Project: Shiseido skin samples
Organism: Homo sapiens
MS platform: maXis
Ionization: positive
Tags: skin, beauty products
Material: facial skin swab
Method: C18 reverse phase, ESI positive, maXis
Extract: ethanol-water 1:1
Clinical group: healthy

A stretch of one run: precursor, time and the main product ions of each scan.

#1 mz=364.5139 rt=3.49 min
{133.086, 0.598} {152.058, 0.771} {153.081, 0.441} {177.123, 0.570} {202.953, 0.486} {228.977, 0.475} {234.075, 0.710} {240.101, 0.564} {277.994, 0.480} {281.170, 0.698} {303.100, 0.447} {305.882, 0.542} {321.117, 1.000} {350.177, 0.676}

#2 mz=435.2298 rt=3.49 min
{136.078, 0.141} {241.053, 0.107} {253.936, 0.108} {350.862, 0.143} {398.256, 0.100} {399.177, 0.116} {409.046, 0.098} {411.386, 0.105} {411.881, 0.124} {424.239, 0.114} {428.850, 0.130} {432.731, 0.165} {433.218, 0.192} {435.234, 1.000}

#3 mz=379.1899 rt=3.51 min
{89.061, 0.114} {133.084, 0.168} {177.111, 0.095} {188.101, 0.094} {196.079, 0.069} {207.053, 0.077} {219.118, 0.063} {233.070, 0.087} {234.072, 0.054} {240.111, 0.077} {251.082, 0.056} {277.094, 0.122} {358.177, 0.064} {379.195, 1.000}

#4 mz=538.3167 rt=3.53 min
{89.068, 0.375} {89.084, 0.211} {107.070, 0.292} {133.085, 0.714} {164.112, 0.256} {177.112, 1.000} {199.122, 0.187} {221.146, 0.375} {309.203, 0.260} {323.848, 0.231} {396.789, 0.294} {426.264, 0.205} {468.316, 0.247} {531.246, 0.205}

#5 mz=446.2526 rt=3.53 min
{89.058, 0.909} {103.076, 0.382} {133.083, 0.504} {147.099, 0.467} {177.111, 1.000} {178.121, 0.198} {237.056, 0.220} {253.163, 0.231} {285.342, 0.238} {296.890, 0.193} {307.091, 0.200} {368.395, 0.229} {388.902, 0.220} {420.016, 0.196}

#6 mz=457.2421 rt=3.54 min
{99.042, 0.207} {103.087, 0.238} {232.125, 0.192} {277.107, 0.341} {287.138, 0.217} {319.222, 0.203} {320.868, 0.213} {360.924, 0.223} {404.828, 0.240} {406.371, 0.246} {427.207, 0.215} {454.744, 0.564} {455.236, 0.335} {457.248, 1.000}

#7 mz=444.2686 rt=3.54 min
{103.043, 0.436} {103.072, 0.520} {104.075, 0.487} {147.103, 1.000} {251.077, 0.359} {262.916, 0.425} {271.923, 0.348} {295.687, 0.410} {336.891, 0.359} {381.906, 0.392} {401.857, 0.392} {406.209, 0.406} {426.038, 0.520} {426.230, 0.425}

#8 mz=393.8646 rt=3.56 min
{85.067, 0.104} {89.060, 0.324} {133.086, 0.300} {137.062, 0.123} {154.056, 0.108} {174.083, 0.108} {177.114, 0.149} {196.082, 0.125} {218.103, 0.137} {221.139, 0.112} {277.104, 0.165} {306.150, 0.286} {314.154, 0.130} {393.870, 1.000}

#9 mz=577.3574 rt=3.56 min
{89.059, 0.779} {133.086, 0.898} {177.113, 1.000} {210.115, 0.247} {221.137, 0.371} {263.147, 0.285} {283.181, 0.340} {327.208, 0.423} {361.168, 0.273} {451.825, 0.323} {549.319, 0.330} {560.850, 0.299} {571.324, 0.907} {577.365, 0.696}

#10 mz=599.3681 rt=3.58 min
{89.059, 0.437} {133.085, 1.000} {175.094, 0.220} {177.116, 0.431} {210.115, 0.197} {221.135, 0.393} {283.174, 0.223} {298.168, 0.191} {349.183, 0.186} {567.303, 0.245} {590.870, 0.292} {591.363, 0.232} {593.346, 0.648} {593.832, 0.245}

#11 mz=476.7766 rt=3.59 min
{89.060, 0.643} {103.075, 1.000} {133.085, 0.460} {147.100, 0.609} {177.116, 0.627} {196.088, 0.339} {275.148, 0.306} {276.155, 0.270} {335.026, 0.273} {437.232, 0.504} {441.817, 0.267} {444.347, 0.306} {449.246, 0.296} {458.962, 0.288}

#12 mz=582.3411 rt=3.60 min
{133.080, 0.622} {175.097, 0.298} {177.109, 1.000} {265.161, 0.276} {383.166, 0.272} {392.857, 0.317} {393.831, 0.292} {416.222, 0.298} {472.757, 0.343} {476.453, 0.301} {478.856, 0.324} {495.792, 0.295} {503.788, 0.289} {504.498, 0.362}

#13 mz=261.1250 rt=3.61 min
{243.007, 1.000}

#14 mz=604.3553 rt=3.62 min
{89.061, 0.462} {131.070, 0.133} {133.085, 0.667} {133.109, 0.146} {134.090, 0.382} {175.092, 0.188} {177.110, 1.000} {219.128, 0.193} {221.136, 0.242} {265.171, 0.259} {283.175, 0.138} {408.817, 0.164} {497.920, 0.146} {515.424, 0.150}

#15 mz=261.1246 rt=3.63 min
{160.917, 0.607} {181.045, 1.000} {202.065, 0.431} {207.052, 0.446} {242.905, 0.938} {243.105, 0.369}

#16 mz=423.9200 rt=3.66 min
{87.046, 0.246} {89.059, 0.884} {102.063, 0.259} {103.070, 0.322} {115.074, 0.304} {133.085, 1.000} {135.107, 0.337} {175.098, 0.357} {177.113, 0.603} {239.145, 0.296} {275.113, 0.246} {327.204, 0.327} {360.849, 0.251} {396.866, 0.254}

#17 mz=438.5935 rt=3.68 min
{89.058, 0.373} {133.084, 1.000} {134.089, 0.277} {135.092, 0.100} {155.096, 0.114} {164.101, 0.115} {166.093, 0.118} {177.110, 0.562} {178.111, 0.118} {210.113, 0.106} {221.139, 0.188} {254.147, 0.101} {283.176, 0.179} {379.340, 0.105}

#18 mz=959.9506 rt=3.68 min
{165.055, 0.089} {388.084, 0.117} {490.800, 0.089} {515.262, 0.137} {625.261, 0.123} {637.935, 0.097} {656.401, 0.111} {670.353, 0.103} {696.680, 0.122} {702.548, 0.140} {704.391, 0.103} {747.066, 0.089} {851.054, 0.087} {959.962, 1.000}

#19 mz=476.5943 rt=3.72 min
{89.060, 0.474} {107.073, 0.137} {117.090, 0.161} {133.084, 0.995} {134.085, 0.137} {144.071, 0.137} {166.088, 0.428} {177.113, 1.000} {178.113, 0.169} {188.099, 0.154} {221.140, 0.351} {239.148, 0.237} {276.148, 0.142} {283.177, 0.223}

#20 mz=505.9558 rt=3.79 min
{80.053, 0.071} {89.059, 0.504} {131.067, 0.062} {133.085, 1.000} {133.116, 0.073} {155.100, 0.101} {168.102, 0.068} {175.095, 0.086} {177.111, 0.536} {221.135, 0.236} {265.161, 0.068} {283.173, 0.160} {327.194, 0.110} {415.255, 0.081}

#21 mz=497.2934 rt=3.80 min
{89.059, 1.000} {133.085, 0.830} {134.087, 0.214} {177.107, 0.326} {210.119, 0.258} {210.945, 0.255} {277.090, 0.241} {283.172, 0.226} {290.950, 0.246} {306.852, 0.248} {335.094, 0.234} {366.870, 0.297} {400.343, 0.231} {436.974, 0.212}

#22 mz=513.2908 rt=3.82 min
{87.042, 0.242} {89.057, 0.584} {133.084, 0.449} {166.087, 0.329} {176.972, 0.258} {177.111, 1.000} {265.184, 0.293} {321.931, 0.207} {347.148, 0.245} {352.818, 0.227} {455.801, 0.260} {458.835, 0.357} {507.992, 0.431} {508.151, 0.306}

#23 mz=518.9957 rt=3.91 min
{189.047, 0.182} {216.111, 0.142} {247.915, 0.233} {395.915, 0.202} {414.950, 0.142} {423.493, 0.154} {435.840, 0.150} {473.953, 0.142} {498.499, 0.319} {504.290, 0.192} {507.497, 1.000} {507.992, 0.159} {508.490, 0.180} {516.497, 0.288}

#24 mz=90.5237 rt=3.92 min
{79.017, 1.000} {88.024, 0.747}

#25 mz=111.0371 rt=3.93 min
{74.972, 0.461} {99.017, 0.869} {99.046, 0.085} {100.034, 0.539} {100.087, 0.154} {108.019, 1.000}

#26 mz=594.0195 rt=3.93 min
{89.060, 0.286} {102.067, 0.256} {117.089, 0.178} {133.086, 1.000} {146.094, 0.214} {163.040, 0.190} {177.110, 0.260} {183.098, 0.127} {185.063, 0.166} {228.021, 0.127} {254.140, 0.190} {294.831, 0.146} {435.097, 0.143} {456.861, 0.207}

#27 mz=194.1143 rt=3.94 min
{135.040, 0.160} {152.947, 0.202} {152.972, 0.154} {158.969, 0.260} {161.851, 0.076} {166.099, 0.224} {169.955, 0.284} {170.966, 0.299} {174.991, 0.211} {176.941, 0.263} {176.980, 1.000} {178.053, 0.076} {178.111, 0.281} {194.118, 0.695}

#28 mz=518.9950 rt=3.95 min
{166.088, 0.136} {167.071, 0.180} {394.051, 0.136} {435.282, 0.176} {453.945, 0.144} {454.984, 0.177} {455.945, 0.136} {488.010, 0.166} {494.021, 0.301} {498.001, 0.185} {498.494, 0.636} {504.760, 0.236} {507.502, 1.000} {511.987, 0.169}

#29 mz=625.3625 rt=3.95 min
{80.054, 0.208} {89.059, 0.913} {117.089, 0.293} {133.083, 1.000} {177.113, 0.806} {209.083, 0.206} {219.121, 0.285} {292.947, 0.219} {365.145, 0.163} {435.210, 0.171} {493.011, 0.186} {504.321, 0.166} {621.721, 0.307} {622.043, 0.206}

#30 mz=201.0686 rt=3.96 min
{148.083, 0.574} {159.947, 0.504} {183.143, 0.336} {190.773, 1.000}

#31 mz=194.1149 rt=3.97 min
{89.066, 0.209} {134.941, 0.272} {151.936, 0.139} {156.960, 0.182} {158.969, 0.405} {174.974, 0.497} {175.969, 0.073} {176.072, 0.307} {176.977, 1.000} {177.109, 0.179} {182.107, 0.196} {194.117, 0.196}

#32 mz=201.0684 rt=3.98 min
{140.147, 0.176} {150.997, 0.853} {177.975, 0.669} {181.946, 0.735} {182.973, 0.478} {192.969, 1.000}

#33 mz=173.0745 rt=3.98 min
{131.089, 0.119} {139.152, 0.017} {144.031, 0.082} {149.007, 0.086} {156.959, 0.076} {167.949, 0.078} {169.947, 0.090} {173.075, 1.000}

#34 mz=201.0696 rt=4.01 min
{112.080, 0.123} {129.994, 0.163} {156.137, 0.122} {159.973, 0.221} {194.989, 0.110} {201.072, 1.000}

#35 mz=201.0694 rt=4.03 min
{143.030, 0.171} {182.978, 0.183} {201.072, 1.000}

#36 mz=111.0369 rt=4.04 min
{79.019, 0.264} {82.998, 0.359} {88.019, 0.288} {96.009, 0.400} {97.032, 1.000} {99.016, 0.353}

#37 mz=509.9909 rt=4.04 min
{133.084, 1.000} {210.114, 0.414} {233.064, 0.331} {385.170, 0.439} {399.867, 0.322} {446.851, 0.369} {470.988, 0.293} {479.482, 0.309} {481.950, 0.354} {498.493, 0.678} {506.730, 0.322} {507.285, 0.296} {507.494, 0.793} {508.000, 0.567}

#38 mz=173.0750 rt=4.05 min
{130.038, 0.164} {133.018, 0.192} {138.963, 0.148} {142.982, 0.285} {156.971, 0.144} {163.962, 0.319} {169.018, 0.164} {173.079, 1.000}

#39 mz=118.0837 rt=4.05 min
{96.534, 0.119} {102.968, 0.082} {118.086, 1.000}

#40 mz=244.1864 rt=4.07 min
{97.063, 0.041} {106.074, 0.049} {107.091, 0.106} {173.131, 0.119} {180.175, 0.122} {181.154, 0.131} {181.178, 0.049} {198.190, 0.057} {199.167, 0.061} {208.163, 0.050} {226.179, 1.000} {227.184, 0.102} {244.184, 0.151}

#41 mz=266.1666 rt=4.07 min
{133.086, 0.660} {160.974, 0.896} {194.904, 0.840} {230.928, 0.462} {239.042, 0.547} {245.991, 1.000} {248.942, 0.453} {249.018, 0.622} {252.937, 0.472}

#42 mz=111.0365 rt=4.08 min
{81.522, 0.500} {88.026, 0.383} {88.472, 0.054} {90.526, 0.392} {98.511, 0.380} {99.530, 1.000} {101.589, 0.060} {108.534, 0.304}

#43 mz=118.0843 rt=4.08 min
{115.500, 1.000}

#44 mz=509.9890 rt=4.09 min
{190.149, 0.172} {229.912, 0.150} {238.971, 0.175} {395.479, 0.221} {446.870, 0.152} {480.153, 0.241} {487.861, 0.157} {489.495, 0.214} {494.770, 0.157} {498.490, 0.695} {507.295, 0.188} {507.493, 1.000} {508.003, 0.473} {508.436, 0.154}

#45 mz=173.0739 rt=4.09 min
{130.040, 0.163} {137.070, 0.101} {150.013, 0.121} {154.974, 0.132} {156.970, 0.058} {158.062, 0.143} {173.076, 1.000}

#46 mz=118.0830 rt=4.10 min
{99.001, 0.128} {100.024, 0.109} {100.998, 0.133} {118.085, 1.000}

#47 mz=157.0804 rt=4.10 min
{115.970, 0.833} {133.975, 1.000}

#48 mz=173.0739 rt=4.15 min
{115.002, 0.116} {115.968, 0.131} {133.955, 0.078} {133.979, 0.150} {149.939, 0.185} {167.946, 0.089} {173.077, 1.000}

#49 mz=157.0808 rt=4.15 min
{131.498, 0.118} {157.082, 1.000}

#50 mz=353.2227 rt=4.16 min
{101.058, 0.695} {129.088, 0.724} {240.904, 0.676} {251.082, 0.629} {289.088, 0.753} {293.215, 0.676} {310.869, 0.762} {321.917, 1.000} {328.869, 0.771} {333.172, 0.867} {337.877, 0.771} {342.385, 0.982} {346.679, 0.762} {350.975, 0.934}

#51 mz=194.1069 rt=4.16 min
{107.089, 0.052} {135.043, 0.134} {138.071, 0.045} {156.977, 0.107} {158.975, 0.178} {159.114, 0.134} {166.003, 0.189} {170.960, 0.250} {174.972, 0.165} {176.979, 1.000} {187.951, 0.078}

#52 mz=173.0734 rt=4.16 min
{142.868, 0.050} {142.888, 0.084} {142.941, 0.030} {145.099, 0.188} {149.053, 0.113} {173.075, 1.000}

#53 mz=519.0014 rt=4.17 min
{126.086, 0.170} {143.066, 0.136} {155.096, 0.190} {167.051, 0.141} {298.172, 0.149} {368.454, 0.199} {387.205, 0.168} {414.894, 0.150} {453.985, 0.138} {489.804, 0.142} {498.490, 0.430} {507.499, 1.000} {508.498, 0.142} {515.547, 0.152}

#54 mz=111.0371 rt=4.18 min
{79.018, 0.568} {87.004, 0.315} {88.024, 1.000} {97.030, 0.703} {99.018, 0.306} {102.033, 0.239} {109.033, 0.176}

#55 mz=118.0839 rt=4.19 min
{76.106, 0.037} {101.010, 0.090} {118.085, 1.000}

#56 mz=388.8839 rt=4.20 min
{151.078, 0.536} {154.925, 0.325} {227.133, 0.304} {310.914, 0.692} {314.843, 0.654} {316.844, 0.498} {327.136, 0.346} {327.820, 0.422} {334.868, 0.481} {352.864, 0.325} {370.885, 0.797} {386.878, 0.316} {387.243, 0.536} {388.890, 1.000}

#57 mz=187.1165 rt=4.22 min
{156.063, 0.068} {170.965, 0.056} {187.120, 1.000}

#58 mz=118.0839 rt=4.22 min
{100.025, 0.107} {118.087, 1.000}

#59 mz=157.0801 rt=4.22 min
{97.991, 0.190} {111.117, 0.118} {124.970, 0.205} {126.976, 0.292} {133.980, 0.227} {142.979, 0.229} {157.084, 1.000}

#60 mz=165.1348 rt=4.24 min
{82.066, 0.127} {97.992, 0.119} {111.119, 1.000} {114.088, 0.137} {124.073, 0.170} {124.084, 0.137} {138.126, 0.889} {139.135, 0.140} {142.964, 0.109} {149.055, 0.185} {150.080, 0.187} {152.952, 0.166} {156.149, 0.167} {163.001, 0.104}

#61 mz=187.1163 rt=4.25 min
{126.013, 0.031} {134.941, 0.016} {169.102, 0.015} {171.206, 0.022} {187.119, 1.000}

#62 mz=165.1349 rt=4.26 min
{111.115, 1.000} {112.117, 0.103} {121.107, 0.133} {138.128, 0.426} {147.969, 0.100}

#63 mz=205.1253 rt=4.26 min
{111.118, 0.269} {142.984, 0.422} {183.145, 0.374} {187.117, 1.000} {189.949, 0.446} {205.127, 0.301}

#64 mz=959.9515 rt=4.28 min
{419.102, 0.575} {457.148, 1.000} {525.020, 0.734} {620.208, 0.713} {705.702, 0.936} {734.376, 0.734} {750.729, 0.915} {819.392, 0.819} {821.357, 0.766} {822.917, 0.936} {829.471, 0.777} {835.775, 0.681} {895.260, 0.638} {923.988, 0.819}

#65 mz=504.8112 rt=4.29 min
{89.058, 0.955} {117.088, 0.754} {147.043, 0.982} {224.170, 1.000} {241.031, 0.700} {242.170, 0.882} {253.148, 0.764} {267.173, 0.882} {270.042, 0.691} {281.892, 0.709} {299.903, 0.827} {301.934, 0.773} {400.349, 0.800} {502.853, 0.773}

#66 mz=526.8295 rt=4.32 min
{89.060, 0.250} {103.075, 1.000} {117.089, 0.136} {133.087, 0.591} {139.049, 0.112} {147.102, 0.684} {162.106, 0.078} {177.112, 0.427} {464.862, 0.076} {485.928, 0.078} {498.312, 0.084} {507.494, 0.083} {524.978, 0.075} {526.830, 0.292}

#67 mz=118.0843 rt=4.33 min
{118.032, 0.099} {118.086, 1.000}

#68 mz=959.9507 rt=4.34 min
{83.021, 0.500} {205.085, 0.500} {329.105, 0.462} {424.829, 0.533} {583.299, 0.538} {661.697, 0.641} {688.748, 0.565} {766.623, 0.446} {768.164, 0.484} {787.721, 0.576} {804.119, 0.544} {848.795, 0.647} {912.532, 0.467} {958.026, 1.000}

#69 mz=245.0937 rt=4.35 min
{152.032, 0.208} {160.131, 0.182} {187.094, 0.178} {187.895, 0.173} {245.097, 1.000}

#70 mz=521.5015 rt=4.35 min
{166.023, 0.243} {249.006, 0.240} {262.969, 0.213} {281.890, 0.267} {313.979, 0.250} {316.850, 0.215} {395.485, 0.220} {407.822, 0.228} {444.815, 0.280} {498.490, 1.000} {499.005, 0.401} {499.521, 0.255} {507.487, 0.334} {516.510, 0.369}

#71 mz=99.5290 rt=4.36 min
{80.992, 0.378} {82.015, 0.394} {88.021, 1.000} {97.028, 0.484} {98.027, 0.601}

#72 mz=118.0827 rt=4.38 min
{100.022, 0.103} {118.086, 1.000}

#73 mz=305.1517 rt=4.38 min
{195.925, 0.885} {248.083, 0.920} {258.072, 0.897} {267.059, 0.839} {286.915, 0.805} {303.152, 1.000}

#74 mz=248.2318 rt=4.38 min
{118.991, 1.000} {136.005, 0.742} {156.173, 0.913} {228.994, 0.871} {230.933, 0.978} {231.931, 0.312}

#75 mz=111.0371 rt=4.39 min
{88.021, 0.611} {96.007, 0.679} {97.029, 1.000} {99.013, 0.915} {100.062, 0.052} {108.017, 0.277}

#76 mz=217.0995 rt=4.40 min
{169.913, 0.147} {174.967, 0.077} {195.047, 0.111} {199.991, 0.067} {217.103, 1.000}

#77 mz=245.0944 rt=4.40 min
{165.058, 1.000} {173.922, 0.118} {216.971, 0.971} {218.097, 0.657}

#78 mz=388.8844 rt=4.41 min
{254.888, 0.279} {257.851, 0.303} {299.902, 0.333} {300.837, 0.288} {320.893, 0.258} {332.866, 0.300} {350.865, 0.420} {350.907, 0.249} {360.240, 0.327} {360.360, 0.294} {369.876, 0.438} {370.208, 0.264} {370.883, 0.637} {388.890, 1.000}

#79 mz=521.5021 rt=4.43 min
{95.009, 0.276} {149.058, 0.185} {210.999, 0.230} {339.995, 0.242} {433.945, 0.317} {445.163, 0.168} {451.499, 0.250} {477.036, 0.168} {491.431, 0.172} {498.494, 1.000} {499.003, 0.190} {507.493, 0.849} {507.993, 0.497} {511.513, 0.220}

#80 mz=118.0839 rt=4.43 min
{97.001, 0.116} {100.022, 0.066} {101.027, 0.070} {118.086, 1.000}

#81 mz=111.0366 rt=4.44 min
{79.019, 0.992} {87.005, 1.000} {88.022, 0.967} {91.029, 0.894} {97.025, 0.787} {109.037, 0.754} {111.040, 0.426}

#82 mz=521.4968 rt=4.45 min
{207.156, 0.245} {259.945, 0.258} {329.967, 0.344} {332.817, 0.253} {349.910, 0.434} {377.466, 0.276} {381.800, 0.279} {416.883, 0.264} {451.985, 0.248} {498.497, 1.000} {498.998, 0.359} {507.485, 0.816} {508.000, 0.269} {518.995, 0.323}

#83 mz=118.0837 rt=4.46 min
{118.084, 1.000}

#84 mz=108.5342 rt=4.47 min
{89.507, 0.186} {90.527, 0.123} {90.946, 0.113} {98.511, 1.000}

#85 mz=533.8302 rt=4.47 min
{103.075, 0.321} {147.102, 1.000} {166.928, 0.287} {209.134, 0.505} {216.144, 0.318} {233.137, 0.304} {253.145, 0.558} {279.183, 0.290} {294.359, 0.284} {299.134, 0.301} {323.205, 0.633} {378.121, 0.321} {482.278, 0.304} {533.834, 0.304}

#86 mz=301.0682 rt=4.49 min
{223.900, 0.966} {252.024, 0.684} {254.249, 0.898} {257.066, 0.581} {268.988, 0.530} {269.916, 1.000} {272.930, 0.205} {283.274, 0.667} {284.201, 0.538} {285.178, 0.684} {290.931, 0.641} {299.111, 0.547}

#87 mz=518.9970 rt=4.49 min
{103.073, 0.681} {227.093, 0.419} {300.939, 0.258} {308.887, 0.285} {343.312, 0.258} {376.872, 0.329} {417.256, 0.309} {474.209, 0.315} {498.498, 1.000} {498.891, 0.312} {507.504, 0.785} {508.003, 0.396} {510.021, 0.322} {516.519, 0.329}

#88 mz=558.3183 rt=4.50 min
{103.075, 0.457} {117.090, 0.546} {125.057, 0.269} {133.087, 0.304} {162.119, 0.431} {171.116, 0.382} {194.920, 0.399} {239.150, 0.252} {265.042, 0.263} {436.836, 0.367} {461.262, 0.275} {555.316, 0.298} {555.850, 1.000} {556.341, 0.471}

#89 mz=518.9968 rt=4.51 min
{231.137, 0.207} {303.034, 0.177} {314.894, 0.163} {350.863, 0.172} {393.821, 0.172} {395.994, 0.168} {469.348, 0.248} {479.790, 0.177} {498.493, 0.547} {506.706, 0.187} {507.498, 1.000} {507.651, 0.208} {507.999, 0.201} {516.498, 0.179}

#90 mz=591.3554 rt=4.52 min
{103.072, 0.980} {103.097, 0.251} {147.100, 1.000} {177.110, 0.331} {221.132, 0.438} {246.139, 0.261} {268.154, 0.274} {323.207, 0.520} {503.325, 0.249} {513.892, 0.254} {522.781, 0.236} {527.124, 0.293} {571.805, 0.251} {589.324, 0.396}

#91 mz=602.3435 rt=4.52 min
{103.073, 0.647} {117.089, 0.729} {162.119, 0.447} {175.091, 0.372} {175.131, 0.376} {296.155, 0.361} {399.855, 0.384} {415.910, 0.455} {418.933, 0.380} {539.885, 0.372} {597.317, 0.380} {598.777, 0.365} {599.877, 1.000} {600.381, 0.416}
